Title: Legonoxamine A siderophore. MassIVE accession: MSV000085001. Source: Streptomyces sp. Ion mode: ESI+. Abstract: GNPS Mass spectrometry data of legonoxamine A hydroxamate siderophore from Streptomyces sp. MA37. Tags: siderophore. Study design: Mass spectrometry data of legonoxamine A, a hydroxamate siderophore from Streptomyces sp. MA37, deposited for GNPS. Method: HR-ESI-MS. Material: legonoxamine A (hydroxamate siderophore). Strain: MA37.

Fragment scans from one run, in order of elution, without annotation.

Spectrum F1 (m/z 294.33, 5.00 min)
221.25 = 999
202.04 = 576
294.35 = 455
196.64 = 314
202.13 = 154
201.96 = 144
73.59 = 138
196.72 = 95
196.59 = 88
87.40 = 72
83.01 = 47

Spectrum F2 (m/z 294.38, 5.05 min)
221.25 = 999
202.04 = 554
294.37 = 484
196.63 = 313
201.96 = 162
202.13 = 156
73.59 = 148
196.71 = 99
196.55 = 91
196.58 = 77
87.39 = 64
196.68 = 59
294.40 = 57
83.01 = 44
87.42 = 44
196.60 = 35
87.37 = 34
140.19 = 34

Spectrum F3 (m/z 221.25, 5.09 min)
221.25 = 999
202.05 = 567
196.63 = 329
73.59 = 170
196.71 = 102
196.55 = 97
87.39 = 68
83.01 = 43
106.25 = 31
183.43 = 27
182.71 = 27
89.87 = 26
57.08 = 25
168.17 = 24
50.93 = 23
59.95 = 21

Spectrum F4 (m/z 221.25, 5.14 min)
221.25 = 999
202.05 = 572
196.63 = 333
201.97 = 148
73.59 = 148
202.13 = 133
196.55 = 118
196.71 = 106
196.58 = 77
87.39 = 75
83.01 = 54
196.68 = 50
87.42 = 50
138.01 = 32
73.58 = 31
87.37 = 30
77.78 = 30
69.59 = 29

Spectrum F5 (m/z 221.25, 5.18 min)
221.25 = 999
202.05 = 572
196.63 = 334
201.96 = 147
202.13 = 138
73.58 = 136
196.55 = 108
196.71 = 105
196.58 = 77
87.39 = 67
83.01 = 58
87.42 = 46
196.61 = 36
221.23 = 35
196.68 = 35
196.73 = 30
201.88 = 27
140.42 = 26

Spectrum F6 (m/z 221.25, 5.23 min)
221.25 = 999
202.05 = 553
196.63 = 333
202.13 = 165
201.96 = 156
73.59 = 149
196.55 = 107
196.71 = 93
196.59 = 84
196.68 = 70
87.39 = 59
83.01 = 54
87.37 = 54
73.60 = 34
87.42 = 33
73.58 = 33
140.42 = 31
196.54 = 30

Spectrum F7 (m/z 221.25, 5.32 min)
221.25 = 999
202.04 = 557
196.64 = 321
201.96 = 164
73.59 = 156
202.13 = 154
196.56 = 92
196.72 = 88
196.59 = 85
83.01 = 73
87.40 = 72
196.68 = 48
196.61 = 38
87.42 = 36
87.38 = 27
71.06 = 26
139.08 = 26
196.53 = 26

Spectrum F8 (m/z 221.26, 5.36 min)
221.25 = 999
202.04 = 568
196.63 = 331
201.96 = 175
202.13 = 163
73.60 = 94
196.56 = 92
73.59 = 91
196.71 = 89
196.59 = 85
87.39 = 67
73.60 = 65
83.01 = 53
196.68 = 44
196.60 = 41
196.54 = 39
196.73 = 30
216.39 = 28

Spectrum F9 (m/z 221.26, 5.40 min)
221.26 = 999
202.04 = 562
196.63 = 327
201.96 = 152
73.59 = 149
202.13 = 145
196.71 = 107
196.55 = 103
196.58 = 75
87.39 = 73
83.01 = 57
221.24 = 54
196.69 = 48
73.58 = 43
73.58 = 39
87.42 = 35
183.44 = 35
87.37 = 33

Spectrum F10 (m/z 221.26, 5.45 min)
221.26 = 999
202.04 = 571
196.63 = 311
201.96 = 150
73.58 = 128
196.71 = 103
196.58 = 91
87.39 = 71
83.01 = 61
196.51 = 42
89.26 = 28
89.77 = 26
215.18 = 24
211.14 = 22
180.95 = 22
172.86 = 21

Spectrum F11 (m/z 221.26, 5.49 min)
221.26 = 999
202.04 = 565
196.63 = 322
202.13 = 161
73.58 = 158
201.96 = 153
196.58 = 120
196.71 = 99
196.55 = 85
83.01 = 65
87.39 = 63
196.68 = 62
73.58 = 47
196.50 = 41
196.73 = 40
87.41 = 37
196.53 = 36
138.01 = 30

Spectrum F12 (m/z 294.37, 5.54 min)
221.26 = 999
202.04 = 563
294.37 = 458
196.63 = 335
73.59 = 156
196.71 = 113
196.58 = 81
87.39 = 77
83.01 = 57
183.38 = 37
183.01 = 31
